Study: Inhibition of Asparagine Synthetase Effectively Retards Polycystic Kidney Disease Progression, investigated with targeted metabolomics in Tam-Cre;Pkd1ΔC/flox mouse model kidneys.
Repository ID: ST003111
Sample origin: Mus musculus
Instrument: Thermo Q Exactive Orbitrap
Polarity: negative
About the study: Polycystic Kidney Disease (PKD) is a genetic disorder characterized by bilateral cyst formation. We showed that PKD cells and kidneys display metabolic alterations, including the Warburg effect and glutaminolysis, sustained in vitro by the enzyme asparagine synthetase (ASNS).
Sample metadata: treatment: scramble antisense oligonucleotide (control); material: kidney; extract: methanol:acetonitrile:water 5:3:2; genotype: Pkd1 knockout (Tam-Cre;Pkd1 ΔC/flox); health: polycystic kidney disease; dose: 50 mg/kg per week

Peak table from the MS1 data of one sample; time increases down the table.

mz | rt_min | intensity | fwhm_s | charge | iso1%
788.522 | 2.17 | 9.0e4 | 7 | - | -
203.108 | 2.17 | 8.6e4 | 2 | - | -
638.277 | 2.17 | 7.8e4 | 2 | - | -
389.234 | 2.17 | 6.7e4 | 2 | - | -
433.263 | 2.17 | 5.9e4 | 3 | - | -
435.278 | 2.17 | 1.8e5 | 8 | - | -
308.198 | 2.17 | 1.4e5 | 9 | - | -
307.078 | 2.17 | 9.3e4 | 2 | - | -
561.401 | 2.17 | 7.4e4 | 1 | - | -
96.279 | 2.18 | 3.5e5 | 1 | - | -
421.299 | 2.18 | 1.7e5 | 8 | - | -
293.176 | 2.18 | 1.4e5 | 2 | - | -
489.147 | 2.18 | 8.2e4 | 9 | - | -
237.150 | 2.18 | 6.9e4 | 2 | - | -
165.019 | 2.18 | 6.3e4 | 5 | - | -
194.082 | 2.18 | 5.0e5 | 1 | - | -
965.428 | 2.18 | 2.2e5 | 1 | - | -
312.255 | 2.18 | 2.0e5 | 2 | - | -
579.357 | 2.18 | 1.8e5 | 8 | - | -
253.181 | 2.18 | 1.2e5 | 4 | - | -
289.087 | 2.18 | 1.1e5 | 1 | - | -
227.202 | 2.18 | 9.0e4 | 7 | - | -
355.107 | 2.18 | 8.5e4 | 6 | - | -
106.041 | 2.19 | 3.2e5 | 1 | - | -
368.219 | 2.19 | 2.4e5 | 6 | - | -
268.947 | 2.19 | 2.3e5 | 1 | - | -
297.171 | 2.19 | 1.8e5 | 1 | - | -
404.328 | 2.19 | 1.1e5 | 19 | - | -
608.393 | 2.19 | 7.1e4 | 3 | - | -
241.108 | 2.19 | 6.1e4 | 3 | - | -
451.291 | 2.19 | 3.2e5 | 8 | - | -
327.218 | 2.19 | 2.2e5 | 2 | - | -
161.914 | 2.19 | 1.0e5 | 9 | - | -
119.035 | 2.19 | 9.9e4 | 12 | - | -
160.038 | 2.19 | 9.7e4 | 4 | - | -
515.236 | 2.19 | 9.3e4 | 5 | - | -
613.400 | 2.19 | 8.1e4 | 2 | - | -
431.176 | 2.19 | 7.6e4 | 6 | - | -
427.200 | 2.19 | 7.4e4 | 5 | - | -
418.271 | 2.19 | 6.3e4 | 7 | - | -
385.253 | 2.19 | 6.1e4 | 4 | - | -
240.059 | 2.20 | 3.6e5 | 8 | - | -
267.197 | 2.20 | 3.0e5 | 2 | - | -
450.297 | 2.20 | 3.0e5 | 7 | - | -
241.056 | 2.20 | 2.4e5 | 6 | - | -
612.404 | 2.20 | 2.1e5 | 6 | - | -
183.139 | 2.20 | 2.1e5 | 3 | - | -
93.501 | 2.20 | 1.7e5 | 1 | - | -
93.824 | 2.20 | 1.0e5 | 4 | - | -
593.390 | 2.20 | 7.5e4 | 4 | - | -
345.283 | 2.20 | 6.6e4 | 4 | - | -
525.435 | 2.20 | 3.8e5 | 1 | 1 | 31
617.482 | 2.20 | 3.3e5 | 5 | - | -
361.278 | 2.20 | 2.1e5 | 6 | - | -
427.182 | 2.20 | 2.1e5 | 8 | - | -
501.344 | 2.20 | 2.0e5 | 1 | - | -
879.214 | 2.20 | 1.9e5 | 5 | - | -
474.388 | 2.20 | 1.8e5 | 5 | - | -
457.211 | 2.20 | 1.3e5 | 8 | - | -
309.207 | 2.20 | 1.0e5 | 5 | - | -
905.519 | 2.20 | 9.1e4 | 1 | - | -
427.190 | 2.20 | 8.6e4 | 4 | - | -
611.329 | 2.20 | 6.4e4 | 3 | - | -
569.333 | 2.20 | 6.3e4 | 1 | - | -
430.871 | 2.20 | 6.4e5 | 1 | - | -
257.212 | 2.20 | 4.5e5 | 2 | - | -
311.223 | 2.20 | 3.2e5 | 2 | 1 | 17
405.304 | 2.20 | 3.0e5 | 7 | - | -
432.868 | 2.20 | 2.5e5 | 1 | - | -
878.216 | 2.20 | 2.0e5 | 5 | - | -
779.590 | 2.20 | 1.9e5 | 3 | 1 | 39
687.578 | 2.20 | 1.4e5 | 8 | 1 | 66
490.892 | 2.20 | 1.3e5 | 2 | - | -
724.519 | 2.20 | 9.9e4 | 13 | - | -
219.088 | 2.20 | 9.6e4 | 9 | - | -
384.178 | 2.20 | 9.4e4 | 8 | - | -
527.253 | 2.20 | 8.1e4 | 2 | - | -
654.360 | 2.20 | 7.9e4 | 10 | - | -
326.188 | 2.20 | 7.4e4 | 4 | - | -
146.035 | 2.20 | 6.8e4 | 2 | - | -
428.874 | 2.21 | 6.6e5 | 1 | - | -
426.877 | 2.21 | 3.9e5 | 1 | - | -
225.150 | 2.21 | 3.3e5 | 3 | - | -
488.895 | 2.21 | 2.8e5 | 1 | - | -
474.879 | 2.21 | 2.1e5 | 1 | - | -
343.267 | 2.21 | 2.0e5 | 11 | - | -
476.876 | 2.21 | 1.7e5 | 1 | - | -
136.863 | 2.21 | 1.1e5 | 8 | - | -
561.438 | 2.21 | 8.2e4 | 6 | - | -
255.087 | 2.21 | 8.0e4 | 2 | - | -
129.019 | 2.21 | 5.6e4 | 2 | - | -
611.402 | 2.21 | 4.4e5 | 5 | - | -
426.187 | 2.21 | 4.2e5 | 9 | - | -
269.212 | 2.21 | 3.0e5 | 2 | - | -
877.215 | 2.21 | 2.3e5 | 7 | - | -
381.195 | 2.21 | 2.2e5 | 8 | - | -
510.263 | 2.21 | 1.2e5 | 6 | - | -
367.168 | 2.21 | 9.7e4 | 5 | - | -
889.580 | 2.21 | 9.6e4 | 2 | - | -
179.071 | 2.21 | 6.4e4 | 2 | - | -
285.083 | 2.21 | 5.8e4 | 2 | - | -
315.254 | 2.22 | 4.0e5 | 1 | - | -
917.428 | 2.22 | 3.7e5 | 2 | 1 | 50
535.403 | 2.22 | 2.3e5 | 5 | 1 | 47
521.387 | 2.22 | 1.8e5 | 4 | - | -
597.368 | 2.22 | 1.7e5 | 3 | 1 | 50
547.422 | 2.22 | 1.3e5 | 4 | - | -
618.485 | 2.22 | 1.2e5 | 8 | - | -
967.443 | 2.22 | 1.2e5 | 1 | - | -
784.506 | 2.22 | 1.0e5 | 4 | - | -
677.449 | 2.22 | 9.9e4 | 13 | - | -
127.040 | 2.22 | 9.9e4 | 2 | - | -
389.342 | 2.22 | 9.4e4 | 9 | - | -
166.040 | 2.22 | 7.6e4 | 4 | - | -
891.231 | 2.22 | 6.5e4 | 2 | - | -
90.946 | 2.22 | 6.7e5 | 2 | - | -
389.292 | 2.22 | 6.4e5 | 29 | 1 | 7
352.202 | 2.22 | 6.0e5 | 12 | - | -
389.322 | 2.22 | 5.2e5 | 11 | - | -
96.392 | 2.22 | 5.0e5 | 2 | - | -
587.471 | 2.22 | 4.4e5 | 1 | 1 | 35
367.223 | 2.22 | 4.4e5 | 11 | - | -
91.022 | 2.22 | 4.4e5 | 1 | - | -
403.325 | 2.22 | 4.0e5 | 14 | - | -
835.532 | 2.22 | 2.7e5 | 8 | - | -
96.503 | 2.22 | 2.6e5 | 2 | - | -
412.171 | 2.22 | 2.3e5 | 10 | - | -
563.381 | 2.22 | 2.1e5 | 1 | - | -
653.358 | 2.22 | 1.8e5 | 5 | - | -
240.063 | 2.22 | 1.6e5 | 5 | - | -
539.326 | 2.22 | 1.2e5 | 6 | - | -
880.506 | 2.22 | 1.0e5 | 1 | - | -
837.548 | 2.22 | 9.3e4 | 1 | - | -
461.349 | 2.22 | 9.3e4 | 9 | - | -
447.172 | 2.22 | 7.6e4 | 2 | - | -
473.385 | 2.23 | 4.9e5 | 10 | - | -
535.413 | 2.23 | 2.9e5 | 5 | - | -
838.560 | 2.23 | 2.3e5 | 7 | - | -
469.292 | 2.23 | 1.6e5 | 6 | - | -
134.047 | 2.23 | 1.4e5 | 15 | - | -
760.513 | 2.23 | 1.3e5 | 8 | - | -
880.214 | 2.23 | 1.1e5 | 5 | - | -
241.217 | 2.23 | 1.1e5 | 6 | - | -
761.534 | 2.23 | 1.0e5 | 4 | - | -
737.495 | 2.23 | 1.0e5 | 4 | - | -
481.303 | 2.23 | 8.6e4 | 4 | - | -
76.300 | 2.23 | 5.8e4 | 4 | - | -
297.047 | 2.23 | 4.8e5 | 2 | - | -
507.304 | 2.23 | 3.4e5 | 2 | 2 | 81
249.150 | 2.23 | 3.3e5 | 1 | - | -
783.501 | 2.23 | 2.7e5 | 5 | - | -
594.376 | 2.23 | 2.3e5 | 8 | - | -
792.531 | 2.23 | 1.2e5 | 3 | - | -
612.386 | 2.23 | 8.5e4 | 6 | - | -
779.486 | 2.23 | 5.5e4 | 2 | - | -
88.167 | 2.24 | 5.1e5 | 2 | - | -
563.450 | 2.24 | 3.2e5 | 1 | - | -
88.279 | 2.24 | 2.3e5 | 2 | - | -
597.021 | 2.24 | 2.0e5 | 1 | - | -
189.165 | 2.24 | 2.0e5 | 2 | - | -
539.359 | 2.24 | 1.5e5 | 1 | - | -
805.503 | 2.24 | 1.3e5 | 2 | - | -
93.836 | 2.24 | 1.2e5 | 2 | - | -
611.037 | 2.24 | 4.6e5 | 1 | - | -
93.725 | 2.24 | 2.8e5 | 2 | - | -
739.511 | 2.24 | 2.3e5 | 6 | - | -
325.238 | 2.24 | 1.3e5 | 1 | - | -
833.516 | 2.24 | 1.2e5 | 2 | - | -
736.492 | 2.24 | 1.1e5 | 2 | - | -
241.072 | 2.24 | 8.6e4 | 2 | - | -
83.025 | 2.24 | 6.0e5 | 1 | - | -
855.502 | 2.24 | 1.7e5 | 2 | 1 | 78
112.988 | 2.24 | 9.3e4 | 9 | - | -
136.893 | 2.24 | 7.3e4 | 3 | - | -
399.276 | 2.24 | 6.6e4 | 2 | - | -
645.532 | 2.25 | 3.5e5 | 2 | 1 | 36
537.311 | 2.25 | 2.0e5 | 1 | - | -
579.412 | 2.25 | 1.8e5 | 2 | - | -
573.492 | 2.25 | 9.1e4 | 1 | - | -
409.262 | 2.25 | 6.2e4 | 3 | - | -
243.197 | 2.25 | 5.1e5 | 2 | - | -
738.508 | 2.25 | 4.7e5 | 8 | - | -
788.545 | 2.25 | 4.5e5 | 6 | 1 | 48
786.508 | 2.25 | 4.0e5 | 6 | 1 | 52
786.529 | 2.25 | 3.9e5 | 6 | 1 | 52
136.863 | 2.25 | 2.4e5 | 5 | - | -
894.206 | 2.25 | 2.4e5 | 5 | 1 | 85
772.529 | 2.25 | 2.2e5 | 4 | - | -
836.542 | 2.25 | 2.0e5 | 3 | 1 | 42
740.523 | 2.25 | 1.8e5 | 5 | - | -
724.485 | 2.25 | 1.6e5 | 4 | 1 | 62
723.479 | 2.25 | 1.3e5 | 5 | - | -
93.824 | 2.25 | 9.1e4 | 4 | - | -
548.242 | 2.25 | 8.9e4 | 4 | - | -
897.203 | 2.25 | 8.4e4 | 4 | - | -
789.527 | 2.25 | 6.7e4 | 3 | - | -
782.498 | 2.26 | 6.2e5 | 6 | - | -
834.529 | 2.26 | 5.0e5 | 7 | - | -
831.502 | 2.26 | 2.1e5 | 4 | 1 | 73
874.491 | 2.26 | 1.7e5 | 9 | 1 | 84
